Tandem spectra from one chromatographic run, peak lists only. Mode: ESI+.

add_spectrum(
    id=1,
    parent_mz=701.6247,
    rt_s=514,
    peakList={149.0998: 70, 191.1039: 65, 215.0961: 56, 226.9565: 100, 243.9477: 49, 260.1508: 52, 277.1764: 49, 364.8649: 49, 390.2086: 57, 395.1777: 52, 415.3886: 58, 430.1725: 52, 434.8369: 52, 447.2201: 54, 488.8257: 54, 507.2609: 53, 535.2656: 54, 540.2775: 57, 541.2540: 58, 623.3767: 58, 634.8925: 51, 660.2740: 52}
)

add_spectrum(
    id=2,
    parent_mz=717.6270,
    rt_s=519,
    peakList={158.9732: 67, 175.1111: 67, 188.0702: 63, 226.9471: 100, 230.9218: 55, 288.1635: 60, 325.8866: 68, 347.2572: 63, 357.2183: 67, 373.2676: 58, 385.7744: 56, 445.8400: 71, 447.8887: 78, 549.6425: 56, 583.8740: 64, 605.3469: 58, 666.3774: 62, 668.2796: 82, 674.6174: 63, 680.4139: 55, 713.4794: 58, 715.3734: 55}
)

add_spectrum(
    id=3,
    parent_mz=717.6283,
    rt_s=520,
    peakList={115.0537: 83, 188.1225: 90, 240.2321: 81, 294.2737: 83, 302.0882: 85, 401.0931: 96, 403.3136: 79, 405.3025: 79, 414.1971: 89, 468.2051: 81, 562.8325: 83, 570.3028: 87, 570.4643: 94, 579.3589: 87, 643.3704: 81, 645.2243: 87, 659.0475: 85, 677.2731: 100, 686.9407: 79, 708.9166: 79, 715.4478: 79, 715.5768: 98}
)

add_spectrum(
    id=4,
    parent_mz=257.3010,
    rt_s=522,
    peakList={47.0018: 25, 80.9081: 24, 103.0729: 50, 104.0789: 30, 107.0834: 28, 111.0775: 24, 117.0876: 100, 125.0997: 33, 135.1177: 27, 139.1097: 38, 144.1143: 26, 149.1307: 42, 159.1364: 59, 173.1480: 32, 178.1744: 25, 187.1656: 36, 191.1672: 33, 191.8337: 27, 201.1824: 67, 219.2148: 39, 220.2060: 30, 245.0307: 26}
)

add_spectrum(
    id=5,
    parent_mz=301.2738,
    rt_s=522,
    peakList={113.0685: 32, 128.1505: 26, 131.1006: 24, 169.1922: 24, 170.0137: 27, 201.1531: 22, 220.9969: 30, 222.2234: 23, 225.1074: 23, 240.2302: 25, 257.2507: 25, 258.2485: 100, 259.2449: 18, 276.2520: 29, 277.2625: 23}
)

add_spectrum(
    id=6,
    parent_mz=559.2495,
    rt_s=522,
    peakList={161.0933: 7, 197.1988: 5, 224.1083: 7, 231.0583: 9, 231.9425: 6, 246.1222: 6, 247.1442: 6, 264.9848: 6, 278.2609: 6, 296.7265: 7, 299.1826: 5, 301.2089: 100, 302.2128: 15, 307.2244: 9, 373.1044: 6, 398.2382: 7, 404.0892: 6, 420.3477: 6, 428.3459: 6, 449.2383: 6, 492.1270: 6, 521.1693: 5}
)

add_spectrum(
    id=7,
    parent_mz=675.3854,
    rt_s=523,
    peakList={101.0417: 67, 124.0831: 78, 173.0948: 71, 206.1575: 86, 238.1821: 79, 286.3156: 76, 318.0881: 74, 318.1733: 79, 366.2690: 72, 369.2038: 69, 373.2491: 84, 390.2912: 74, 403.3415: 93, 473.1313: 90, 493.0634: 91, 495.4215: 71, 544.7925: 83, 544.9272: 74, 591.2460: 74, 591.4993: 69, 672.4762: 74, 673.3975: 100}
)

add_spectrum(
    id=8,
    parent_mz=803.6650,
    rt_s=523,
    peakList={95.0867: 45, 179.1426: 42, 181.0817: 48, 207.0442: 50, 235.2030: 52, 248.0147: 48, 293.1549: 42, 305.1779: 56, 307.1837: 45, 313.2691: 44, 331.2115: 66, 385.1831: 82, 406.9386: 46, 479.3773: 100, 494.2734: 45, 508.2610: 76, 525.2743: 59, 545.2385: 44, 555.3140: 44, 634.1406: 43, 732.9075: 44, 801.9869: 48}
)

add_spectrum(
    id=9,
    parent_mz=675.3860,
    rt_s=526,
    peakList={125.0603: 5, 149.1288: 5, 153.0870: 4, 168.0704: 4, 181.0655: 5, 185.0586: 5, 221.0263: 5, 233.1259: 4, 268.8439: 4, 269.9578: 4, 286.2048: 12, 286.6927: 4, 309.1725: 5, 319.1180: 5, 340.2250: 5, 344.9768: 5, 450.1833: 4, 475.3108: 5, 507.3726: 5, 517.9888: 5, 606.9889: 4, 673.4467: 100}
)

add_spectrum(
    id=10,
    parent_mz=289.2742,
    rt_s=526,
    peakList={123.1205: 16, 124.0076: 19, 151.0207: 16, 160.1272: 17, 165.1292: 17, 165.8999: 20, 173.0946: 18, 177.1635: 20, 181.1110: 20, 186.8633: 18, 193.0815: 23, 220.9347: 18, 232.1575: 21, 249.1692: 22, 250.1692: 21, 286.3053: 21, 286.7078: 23, 287.0803: 18, 287.1406: 12, 287.2060: 26, 287.3087: 100}
)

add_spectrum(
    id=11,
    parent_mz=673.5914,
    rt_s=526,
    peakList={159.1164: 57, 162.1000: 63, 171.1130: 68, 182.1892: 64, 219.0808: 95, 241.0561: 68, 286.1989: 100, 290.2010: 60, 291.1273: 63, 295.1685: 59, 295.1924: 59, 325.0109: 56, 338.0626: 57, 408.2601: 56, 411.7175: 73, 438.3461: 59, 483.3276: 68, 506.1495: 69, 534.3171: 68, 600.3292: 61, 603.4295: 59, 671.3834: 57}
)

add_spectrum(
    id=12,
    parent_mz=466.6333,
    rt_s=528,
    peakList={132.0478: 100, 133.0077: 78, 184.9150: 60, 197.1315: 72, 206.0601: 58, 225.8991: 66, 235.0932: 66, 286.2075: 75, 305.1358: 61, 335.1926: 60, 335.2868: 82, 353.2202: 69, 366.1277: 66, 378.2094: 87, 399.8951: 58, 405.2137: 60, 405.2978: 75, 413.2209: 57, 420.2493: 81, 426.1528: 60, 444.2532: 64, 464.5684: 73}
)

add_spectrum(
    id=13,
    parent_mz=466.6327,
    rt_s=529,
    peakList={154.0415: 55, 177.8846: 61, 181.0840: 55, 209.1222: 64, 226.9501: 54, 289.1135: 61, 314.8411: 58, 330.9031: 55, 343.7466: 100, 352.8834: 54, 382.2450: 84, 388.1977: 75, 400.8027: 55, 403.2328: 61, 410.2203: 70, 411.7416: 64, 414.3744: 53, 427.3077: 59, 447.4044: 57, 449.2332: 66, 450.3686: 55, 464.2671: 61}
)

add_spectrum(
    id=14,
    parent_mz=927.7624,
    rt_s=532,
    peakList={207.0441: 12, 234.1907: 17, 245.1863: 11, 309.2309: 10, 363.7518: 13, 430.6512: 10, 557.2324: 12, 605.4776: 13, 644.4051: 14, 648.5543: 10, 659.3552: 14, 671.3205: 12, 672.3200: 29, 746.1339: 11, 765.5240: 21, 842.2983: 12, 860.5262: 10, 865.1970: 12, 884.2258: 12, 895.5471: 10, 925.5405: 100, 925.6395: 11}
)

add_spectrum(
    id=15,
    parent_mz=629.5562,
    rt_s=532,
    peakList={90.9999: 75, 147.9937: 68, 175.0693: 78, 214.1514: 97, 219.1604: 67, 263.1413: 71, 298.2057: 70, 338.1725: 83, 341.9121: 70, 347.2577: 67, 356.9029: 100, 364.9256: 76, 365.1804: 71, 428.8772: 71, 463.2571: 81, 464.2643: 70, 504.5034: 79, 551.4316: 87, 554.3376: 70, 568.8110: 78, 577.2431: 95, 609.3645: 81}
)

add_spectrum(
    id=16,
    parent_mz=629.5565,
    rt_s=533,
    peakList={280.2366: 30, 289.0974: 40, 305.2234: 29, 324.2370: 33, 327.2269: 100, 335.1248: 38, 341.2562: 29, 353.1611: 30, 425.2422: 34, 443.3696: 35, 471.2811: 40, 472.2620: 33, 476.2710: 31, 504.5220: 44, 531.1991: 31, 536.8558: 29, 554.1650: 33, 569.5192: 31, 595.2650: 40, 616.4799: 30, 626.4390: 60, 627.4285: 30}
)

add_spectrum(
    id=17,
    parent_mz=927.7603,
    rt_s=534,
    peakList={121.9949: 9, 155.1031: 8, 280.2399: 11, 309.2349: 11, 353.1685: 10, 381.1924: 13, 448.2902: 9, 505.3875: 9, 506.3833: 9, 513.2087: 10, 587.4750: 10, 647.4053: 9, 659.3544: 13, 671.3267: 22, 672.3233: 15, 699.3745: 9, 777.4092: 9, 778.3250: 10, 909.1005: 9, 924.6434: 10, 924.7990: 9, 925.5459: 100}
)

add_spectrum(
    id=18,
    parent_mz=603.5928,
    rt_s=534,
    peakList={123.1207: 11, 125.0271: 10, 219.0517: 9, 228.0524: 10, 284.2621: 9, 321.2080: 84, 322.2122: 27, 323.2228: 11, 325.2376: 12, 339.2194: 100, 340.2202: 30, 341.2280: 16, 343.2054: 14, 346.1169: 9, 357.2271: 56, 358.2302: 14, 372.2812: 10, 417.3830: 11, 463.2635: 14, 463.7726: 9, 491.3948: 9, 601.2614: 10}
)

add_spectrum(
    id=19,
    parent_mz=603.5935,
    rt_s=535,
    peakList={103.0845: 5, 109.0649: 4, 215.1227: 4, 218.1162: 4, 279.0386: 4, 283.2665: 4, 293.1417: 4, 321.2090: 31, 321.2447: 8, 322.2123: 8, 323.2161: 7, 327.2187: 4, 337.2845: 4, 339.1107: 4, 339.2183: 100, 340.2223: 10, 357.2259: 10, 358.2331: 6, 401.1348: 4, 464.2780: 4, 489.3942: 4, 587.4591: 4}
)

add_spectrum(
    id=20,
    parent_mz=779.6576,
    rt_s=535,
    peakList={129.9684: 17, 205.1902: 19, 243.0866: 33, 294.1033: 20, 301.1661: 24, 313.2708: 22, 339.2223: 33, 373.1139: 25, 374.1036: 17, 471.3242: 19, 493.2823: 28, 497.3066: 42, 498.3039: 18, 523.2512: 29, 525.2668: 72, 596.3242: 19, 603.4570: 25, 609.9356: 17, 635.6860: 18, 677.3831: 74, 678.3915: 33, 777.4734: 100}
)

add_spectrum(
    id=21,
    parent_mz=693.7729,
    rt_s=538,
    peakList={132.9072: 6, 202.9729: 7, 203.9892: 8, 226.8791: 10, 226.9570: 10, 283.1262: 7, 288.9219: 7, 356.9039: 7, 358.3098: 100, 359.3130: 29, 360.3260: 7, 361.2766: 6, 370.2379: 7, 403.1147: 8, 424.8982: 8, 435.2780: 7, 452.7176: 7, 481.7816: 8, 492.7906: 7, 568.1151: 7, 691.4620: 12, 691.8539: 7}
)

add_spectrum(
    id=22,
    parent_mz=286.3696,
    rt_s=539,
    peakList={88.9614: 18, 113.0582: 13, 133.0633: 19, 135.0773: 15, 139.1084: 15, 150.1371: 14, 150.9307: 14, 170.1932: 21, 182.1952: 14, 204.9453: 21, 220.9288: 16, 243.2091: 17, 245.8793: 13, 248.2424: 20, 263.0355: 14, 266.2522: 13, 284.2963: 100}
)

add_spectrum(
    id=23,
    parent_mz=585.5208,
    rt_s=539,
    peakList={123.1143: 45, 175.0724: 41, 182.1871: 41, 234.0360: 35, 283.2836: 36, 283.3271: 36, 289.1553: 36, 301.2212: 36, 327.2231: 100, 328.2274: 34, 332.2453: 40, 336.3096: 36, 362.0468: 40, 378.9000: 39, 428.2644: 34, 441.2022: 41, 451.7484: 42, 497.9819: 36, 524.7977: 49, 556.3840: 38, 568.6275: 41, 583.1746: 35}
)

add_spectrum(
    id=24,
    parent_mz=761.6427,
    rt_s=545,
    peakList={121.0975: 21, 122.1026: 21, 126.0953: 22, 135.0401: 23, 137.0899: 20, 137.1341: 20, 201.0407: 25, 302.0434: 23, 303.2517: 22, 310.2508: 28, 323.2184: 24, 327.2193: 20, 405.2225: 20, 493.2185: 21, 493.2742: 34, 494.2797: 21, 495.2885: 20, 496.3837: 23, 509.2679: 100, 510.2699: 20, 601.4474: 23, 759.1234: 35}
)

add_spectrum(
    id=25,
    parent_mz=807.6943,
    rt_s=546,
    peakList={178.1188: 39, 226.9480: 46, 264.2211: 39, 275.1989: 38, 300.1889: 39, 310.7661: 52, 325.2484: 39, 398.9057: 38, 510.2735: 43, 523.3280: 79, 526.7455: 39, 572.8677: 42, 676.3106: 45, 743.3652: 43, 745.3959: 46, 755.4337: 42, 761.3019: 49, 761.5271: 42, 803.4688: 40, 804.4833: 56, 805.4783: 68, 805.5164: 100}
)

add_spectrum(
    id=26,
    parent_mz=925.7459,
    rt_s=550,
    peakList={226.9460: 100, 311.2545: 51, 312.9561: 58, 347.1067: 65, 362.9298: 61, 400.2549: 59, 435.2615: 53, 467.1174: 59, 489.3156: 49, 494.5771: 57, 537.2949: 57, 546.9654: 49, 571.9735: 53, 581.5322: 49, 659.3521: 78, 669.3148: 98, 741.7991: 69, 763.5067: 85, 765.5152: 53, 922.0153: 88, 923.0032: 98, 923.6317: 95}
)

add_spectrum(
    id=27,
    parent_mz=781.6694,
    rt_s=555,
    peakList={99.0437: 20, 107.0812: 21, 140.9526: 21, 145.0626: 19, 201.1543: 20, 251.2009: 20, 357.1454: 30, 358.3074: 28, 384.3344: 31, 385.1322: 36, 386.1578: 22, 493.3440: 20, 495.2895: 32, 497.3050: 96, 499.3117: 20, 525.2651: 67, 526.2714: 25, 527.2895: 20, 543.7365: 20, 567.3118: 82, 777.4807: 31, 779.4911: 100}
)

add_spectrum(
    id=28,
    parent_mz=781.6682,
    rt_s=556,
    peakList={158.9628: 27, 228.9626: 27, 311.2550: 26, 341.2236: 26, 381.3026: 31, 391.2268: 29, 414.1883: 29, 457.1390: 30, 464.2083: 26, 483.2227: 30, 497.3077: 74, 498.3058: 28, 499.3211: 41, 525.2695: 100, 526.2783: 36, 587.4583: 33, 641.3817: 58, 664.6591: 27, 667.3887: 29, 672.8317: 29, 716.4985: 34, 779.4968: 100}
)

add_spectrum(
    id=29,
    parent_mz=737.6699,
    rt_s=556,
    peakList={141.1304: 36, 149.0961: 40, 165.0515: 35, 201.1177: 37, 203.1470: 43, 250.1935: 42, 309.2433: 44, 313.2692: 83, 381.2962: 41, 439.3439: 72, 457.0791: 39, 458.3627: 36, 465.1349: 41, 545.0804: 38, 559.4339: 100, 575.4517: 42, 577.4059: 55, 605.0004: 37, 626.4664: 38, 703.5699: 39, 735.3854: 53, 735.8367: 38}
)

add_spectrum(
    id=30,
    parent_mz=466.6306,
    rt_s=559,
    peakList={93.0297: 34, 219.2204: 37, 231.1289: 31, 232.0830: 40, 242.2781: 57, 270.3127: 30, 323.2036: 38, 335.8615: 34, 346.6699: 39, 348.7406: 31, 356.9798: 30, 380.1570: 33, 398.8951: 30, 406.1619: 39, 412.2465: 43, 413.2516: 41, 414.2191: 37, 427.3928: 100, 433.8185: 34, 434.3202: 43, 443.1700: 30, 458.0696: 30}
)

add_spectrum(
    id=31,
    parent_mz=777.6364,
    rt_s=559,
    peakList={109.0985: 26, 137.0740: 25, 185.0414: 27, 190.1047: 34, 217.1626: 23, 226.9495: 45, 288.2328: 32, 313.2842: 30, 356.2057: 24, 434.8803: 26, 441.0944: 27, 497.3053: 67, 498.3036: 77, 521.2284: 100, 521.3215: 26, 523.2499: 24, 595.4904: 31, 617.4163: 33, 641.3836: 59, 691.3947: 32, 705.6909: 29, 775.5134: 28}
)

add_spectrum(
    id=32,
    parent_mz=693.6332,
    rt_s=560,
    peakList={184.1076: 81, 209.1896: 62, 226.9393: 70, 273.1531: 67, 284.9510: 63, 310.8721: 60, 311.2850: 63, 312.2913: 63, 341.1815: 71, 398.1002: 73, 418.8734: 62, 424.8781: 76, 438.0272: 63, 496.9748: 76, 569.2025: 67, 610.4481: 68, 654.4536: 78, 655.5758: 71, 664.4427: 75, 664.9332: 90, 678.3684: 70, 691.4586: 100}
)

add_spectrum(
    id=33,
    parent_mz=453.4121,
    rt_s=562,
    peakList={185.1324: 70, 218.9167: 72, 252.8719: 69, 273.2188: 67, 301.0902: 79, 305.1406: 75, 325.7338: 67, 339.2770: 67, 355.1318: 78, 382.2158: 70, 383.2748: 76, 398.7417: 98, 400.3109: 67, 410.8676: 75, 411.7071: 70, 412.0261: 79, 420.3123: 81, 432.3394: 75, 434.7386: 100, 441.2527: 66, 450.3075: 66, 451.2770: 69}
)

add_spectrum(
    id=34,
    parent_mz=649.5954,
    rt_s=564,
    peakList={90.9817: 52, 109.0988: 38, 113.1011: 52, 226.9492: 53, 234.1316: 40, 318.8753: 36, 354.9758: 39, 371.7806: 37, 374.8852: 41, 410.7120: 44, 424.9044: 40, 466.5323: 38, 472.6933: 43, 490.8158: 42, 506.3417: 49, 562.4682: 49, 588.2925: 42, 612.7982: 37, 620.4021: 40, 646.4426: 60, 647.3577: 40, 647.4398: 100}
)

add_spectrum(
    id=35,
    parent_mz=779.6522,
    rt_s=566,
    peakList={117.0527: 15, 145.0487: 15, 149.0985: 14, 208.0005: 15, 226.9482: 20, 243.0761: 27, 254.8708: 14, 305.1689: 14, 343.0898: 14, 345.7528: 14, 373.1157: 14, 394.2359: 14, 427.2996: 14, 444.2112: 15, 452.2290: 16, 497.3105: 86, 498.3093: 21, 523.2504: 100, 524.2545: 21, 525.2730: 21, 595.3549: 16, 777.4637: 63}
)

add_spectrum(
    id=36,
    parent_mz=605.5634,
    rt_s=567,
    peakList={185.0929: 51, 209.1216: 47, 212.0037: 52, 226.9427: 48, 243.2759: 52, 253.1488: 61, 259.1206: 58, 262.0956: 51, 264.1196: 56, 275.0525: 54, 284.2878: 54, 383.8695: 56, 389.2182: 51, 389.3085: 52, 397.2967: 53, 398.9094: 48, 400.2933: 52, 409.2097: 49, 468.0068: 52, 557.3550: 73, 591.4981: 48, 603.4133: 100}
)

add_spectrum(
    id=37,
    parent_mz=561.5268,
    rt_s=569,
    peakList={154.0992: 55, 199.0896: 64, 215.0856: 61, 220.9326: 58, 233.1882: 80, 256.0440: 69, 259.1487: 61, 277.1615: 64, 288.2265: 80, 324.9557: 69, 337.1727: 66, 359.3230: 57, 376.6965: 58, 441.9398: 57, 449.0596: 61, 449.2874: 93, 459.7330: 64, 504.3680: 64, 519.7693: 65, 524.8497: 68, 559.3746: 100, 561.5239: 59}
)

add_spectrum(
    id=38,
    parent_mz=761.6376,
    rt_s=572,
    peakList={143.0636: 16, 149.0934: 16, 158.9644: 18, 209.1124: 17, 215.1208: 16, 244.1327: 17, 277.1549: 16, 288.9179: 25, 296.1081: 18, 309.2487: 18, 382.3103: 17, 495.2901: 100, 496.2957: 18, 507.2563: 24, 509.2740: 16, 511.1126: 17, 578.4333: 21, 585.4425: 22, 586.4493: 16, 598.7595: 16, 603.4509: 32, 759.5606: 19}
)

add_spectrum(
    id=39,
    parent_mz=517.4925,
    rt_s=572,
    peakList={166.8689: 45, 182.1932: 51, 184.8893: 44, 188.0390: 43, 189.0555: 43, 208.0604: 49, 226.9399: 52, 238.0677: 82, 238.1805: 46, 274.0624: 41, 311.9019: 52, 314.8471: 59, 334.1829: 45, 347.1820: 54, 380.9069: 41, 381.2915: 40, 404.1517: 43, 405.2672: 86, 405.8338: 42, 438.1909: 54, 456.2577: 41, 515.3658: 100}
)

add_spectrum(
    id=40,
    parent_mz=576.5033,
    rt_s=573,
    peakList={112.1021: 67, 143.0827: 87, 144.0723: 72, 158.9645: 100, 210.1123: 74, 226.9625: 93, 228.8929: 74, 232.1168: 92, 249.1968: 82, 287.1971: 75, 311.2544: 87, 442.8586: 80, 464.9153: 69, 481.9278: 82, 495.3317: 70, 541.7902: 80, 553.6763: 84, 559.4381: 92, 564.2486: 87, 569.2897: 85, 573.3282: 72, 573.4086: 70}
)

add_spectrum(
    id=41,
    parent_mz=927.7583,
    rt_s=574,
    peakList={130.0049: 45, 226.9483: 100, 262.9292: 51, 316.0373: 48, 494.6658: 47, 501.2339: 63, 504.7868: 48, 511.2460: 46, 626.1992: 46, 633.1707: 46, 646.1615: 49, 651.2861: 49, 659.3652: 68, 671.3403: 58, 724.1166: 50, 823.7601: 49, 827.9694: 55, 843.6302: 56, 883.5662: 47, 907.4290: 46, 923.0243: 72, 925.6422: 58}
)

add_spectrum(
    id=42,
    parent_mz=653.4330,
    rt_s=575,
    peakList={282.1303: 15, 478.2299: 15, 479.2386: 25, 480.2400: 15, 491.2025: 16, 493.2433: 14, 495.3604: 16, 502.2254: 17, 508.2807: 14, 533.2501: 22, 537.2442: 21, 538.2513: 15, 551.2570: 40, 552.2689: 18, 561.2437: 16, 562.2516: 18, 563.2471: 24, 565.2769: 43, 566.2838: 100, 567.2863: 40, 617.4056: 18, 650.4738: 14}
)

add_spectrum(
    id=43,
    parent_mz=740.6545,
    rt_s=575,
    peakList={171.0445: 26, 204.0689: 25, 232.1888: 24, 311.2581: 27, 313.2690: 46, 348.2494: 24, 380.8707: 25, 496.3093: 57, 559.4384: 28, 563.4612: 34, 564.4594: 27, 567.4741: 25, 577.4459: 68, 592.4567: 53, 615.3748: 24, 615.7649: 29, 651.4876: 100, 652.4944: 25, 653.4967: 28, 667.4805: 32, 723.4717: 49, 738.5291: 28}
)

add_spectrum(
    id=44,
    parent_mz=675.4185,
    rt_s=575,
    peakList={129.8575: 21, 257.0569: 22, 334.2291: 19, 469.2404: 19, 510.1846: 19, 529.2363: 26, 537.8026: 18, 555.2332: 23, 557.2578: 20, 565.2736: 80, 566.2858: 18, 573.2383: 40, 574.2550: 26, 584.2321: 89, 585.2469: 25, 587.2628: 100, 588.2642: 81, 589.2789: 60, 597.2392: 26, 600.2375: 26, 660.1993: 19, 660.2863: 21}
)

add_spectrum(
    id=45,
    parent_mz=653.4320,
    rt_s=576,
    peakList={479.2441: 45, 480.2435: 17, 481.2372: 9, 491.2456: 8, 494.2633: 9, 507.2732: 19, 508.2772: 9, 533.2547: 8, 537.2460: 38, 551.2615: 46, 552.2624: 13, 561.2495: 33, 562.2497: 10, 563.2543: 8, 565.2781: 35, 566.2877: 100, 567.2907: 54, 568.2862: 12, 593.2730: 23, 594.2792: 16, 595.2801: 9, 621.2638: 9}
)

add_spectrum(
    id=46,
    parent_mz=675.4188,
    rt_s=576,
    peakList={397.1239: 20, 501.2239: 40, 502.2192: 14, 511.2101: 19, 515.2399: 20, 529.2530: 37, 535.2076: 15, 555.2294: 18, 556.2423: 19, 556.8353: 13, 565.2774: 60, 566.2854: 13, 573.2427: 70, 583.2313: 20, 584.2356: 41, 585.2421: 46, 587.2626: 100, 588.2635: 96, 589.2714: 43, 615.2435: 18, 616.2803: 24, 644.2460: 19}
)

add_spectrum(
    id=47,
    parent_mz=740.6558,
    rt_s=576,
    peakList={348.2511: 19, 349.2585: 12, 407.2822: 13, 408.2922: 18, 559.4318: 14, 564.4530: 15, 574.4321: 19, 592.4490: 43, 593.4543: 19, 605.4885: 13, 649.4697: 11, 651.4860: 100, 652.4869: 29, 653.4937: 10, 661.4695: 15, 667.4809: 17, 705.4587: 14, 706.4607: 14, 722.4933: 11, 723.4749: 24, 737.6187: 11, 738.5210: 10}
)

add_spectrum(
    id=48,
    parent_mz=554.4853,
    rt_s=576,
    peakList={133.0864: 66, 167.0638: 68, 219.1730: 75, 226.2533: 69, 226.9464: 68, 285.1560: 66, 293.2547: 62, 311.1353: 58, 341.2109: 62, 380.2885: 57, 420.8802: 65, 430.9194: 66, 470.3276: 62, 486.1251: 77, 534.3654: 63, 543.3779: 71, 544.3874: 71, 545.5239: 68, 551.3702: 69, 551.4384: 68, 551.8380: 100, 552.3904: 66}
)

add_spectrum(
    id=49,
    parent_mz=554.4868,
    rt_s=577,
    peakList={161.1118: 78, 161.1320: 76, 217.1628: 72, 222.8985: 72, 280.0512: 83, 359.2246: 64, 373.0318: 74, 387.7104: 100, 417.3969: 71, 418.8863: 67, 420.9376: 66, 427.8008: 72, 445.3011: 72, 477.1811: 66, 483.9870: 71, 485.7837: 67, 487.7640: 72, 507.7970: 81, 508.3353: 66, 532.6517: 67, 536.4293: 76, 552.3930: 86}
)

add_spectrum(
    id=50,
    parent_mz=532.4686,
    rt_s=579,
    peakList={192.0748: 51, 226.9550: 91, 291.2687: 47, 306.0044: 43, 345.6968: 53, 362.9198: 43, 400.2246: 45, 406.2430: 70, 433.3346: 61, 440.4561: 70, 448.8617: 47, 468.3553: 51, 469.7962: 45, 470.3593: 100, 476.7037: 45, 483.7601: 49, 490.0793: 50, 495.9963: 51, 499.3349: 52, 510.3077: 51, 530.3644: 82, 530.8494: 47}
)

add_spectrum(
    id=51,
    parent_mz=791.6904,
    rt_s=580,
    peakList={107.0835: 17, 145.0437: 18, 216.9226: 18, 319.1451: 19, 341.2419: 17, 414.1469: 18, 424.0060: 16, 434.3874: 16, 493.2757: 100, 493.3601: 19, 494.2796: 37, 527.3605: 18, 539.3179: 53, 540.3289: 21, 541.3297: 28, 692.1968: 17, 701.4216: 16, 769.4323: 17, 788.4942: 37, 789.4003: 17, 789.5128: 35, 789.6874: 17}
)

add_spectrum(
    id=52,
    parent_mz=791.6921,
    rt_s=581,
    peakList={204.0778: 17, 226.9508: 42, 227.9511: 15, 243.0794: 20, 282.8958: 17, 283.0934: 18, 294.6883: 17, 309.2450: 27, 339.2915: 26, 342.1237: 18, 466.5637: 16, 471.2840: 25, 484.8104: 19, 493.2708: 100, 494.2839: 26, 511.3819: 16, 539.3162: 45, 669.2465: 16, 753.6094: 16, 788.5104: 22, 789.5104: 30, 789.7018: 17}
)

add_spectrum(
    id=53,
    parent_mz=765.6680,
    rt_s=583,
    peakList={176.1091: 20, 213.1430: 15, 235.1995: 18, 291.1885: 20, 311.2528: 20, 340.2940: 16, 362.9228: 22, 445.2688: 18, 476.3334: 18, 495.2863: 44, 496.3029: 25, 498.3104: 15, 509.2647: 41, 512.2826: 16, 561.3061: 16, 585.4611: 20, 589.4823: 16, 601.3080: 16, 603.4473: 15, 607.4912: 16, 762.4973: 21, 763.4935: 100}
)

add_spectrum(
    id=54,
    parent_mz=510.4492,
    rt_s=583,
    peakList={141.0755: 42, 158.9566: 24, 168.0597: 33, 174.0263: 26, 177.1009: 24, 358.2670: 39, 381.2792: 25, 401.1400: 25, 414.9728: 26, 453.7693: 29, 457.7374: 29, 471.2954: 25, 499.3517: 27, 500.3661: 30, 506.8822: 47, 507.6890: 25, 507.7787: 34, 508.1196: 29, 508.3708: 35, 508.5367: 44, 508.5777: 100, 508.8677: 34}
)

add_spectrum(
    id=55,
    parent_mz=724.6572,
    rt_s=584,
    peakList={112.0701: 25, 150.0568: 40, 170.0921: 29, 212.0575: 26, 226.9529: 26, 327.2513: 26, 391.2972: 26, 443.1653: 33, 444.1141: 26, 564.4624: 74, 575.4424: 30, 592.4524: 83, 635.4900: 60, 636.5052: 25, 681.5234: 27, 686.4106: 26, 687.4414: 36, 689.4538: 25, 707.4786: 100, 708.4868: 32, 721.4041: 51, 721.4859: 36}
)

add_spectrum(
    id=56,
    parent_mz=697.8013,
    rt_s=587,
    peakList={133.0585: 17, 137.0370: 3, 158.9635: 5, 159.8388: 3, 266.2095: 9, 274.2329: 8, 284.2173: 3, 286.2803: 3, 328.2810: 3, 360.3229: 100, 361.3230: 41, 362.3295: 7, 377.2568: 3, 446.3310: 3, 481.7440: 3, 498.9045: 4, 552.4637: 4, 560.8652: 3, 570.4711: 11, 616.2656: 3, 684.5189: 3, 694.4418: 3}
)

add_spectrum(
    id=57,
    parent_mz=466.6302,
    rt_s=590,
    peakList={102.0670: 45, 141.9610: 33, 146.0952: 29, 158.9617: 29, 190.0829: 31, 201.0218: 30, 233.9606: 29, 243.2936: 31, 326.7445: 31, 329.2469: 100, 332.8087: 29, 388.9498: 31, 394.8554: 31, 402.2771: 37, 411.2477: 33, 415.8330: 29, 430.7734: 33, 431.4676: 33, 441.1742: 29, 442.8185: 32, 459.1866: 29, 463.3217: 30}
)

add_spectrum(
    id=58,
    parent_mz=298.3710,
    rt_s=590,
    peakList={184.8892: 95, 185.8863: 69, 192.9140: 64, 207.8593: 100, 221.0513: 64, 221.1045: 71, 245.2251: 64, 256.2572: 67, 258.2714: 64, 259.2895: 91, 279.2591: 69, 296.8274: 67}
)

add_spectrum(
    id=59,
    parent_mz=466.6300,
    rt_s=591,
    peakList={182.1904: 76, 184.2053: 100, 205.1512: 65, 205.2082: 89, 210.9322: 71, 242.2859: 80, 242.8438: 73, 246.2048: 76, 265.9493: 75, 270.3146: 89, 334.8416: 69, 374.7522: 78, 385.2147: 64, 400.2482: 96, 401.1684: 93, 411.2520: 67, 414.1022: 65, 450.2961: 64}
)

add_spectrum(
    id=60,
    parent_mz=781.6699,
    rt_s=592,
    peakList={201.0371: 26, 301.0841: 35, 315.1039: 28, 387.1436: 27, 391.2809: 27, 416.1498: 21, 429.1862: 22, 441.2851: 22, 474.3604: 24, 495.2901: 27, 497.3062: 37, 498.3134: 22, 525.2579: 23, 569.3284: 65, 597.3628: 25, 611.3756: 27, 651.3881: 35, 652.3923: 30, 693.4150: 100, 694.4160: 24, 763.4893: 38, 779.5004: 28}
)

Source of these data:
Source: Cyanobacteria
Instrument: maXis
Preparation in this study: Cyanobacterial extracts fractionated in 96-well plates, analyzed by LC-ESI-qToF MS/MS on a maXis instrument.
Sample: method: LC-ESI-qToF MS/MS, maXis
Data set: Cyanobacteria
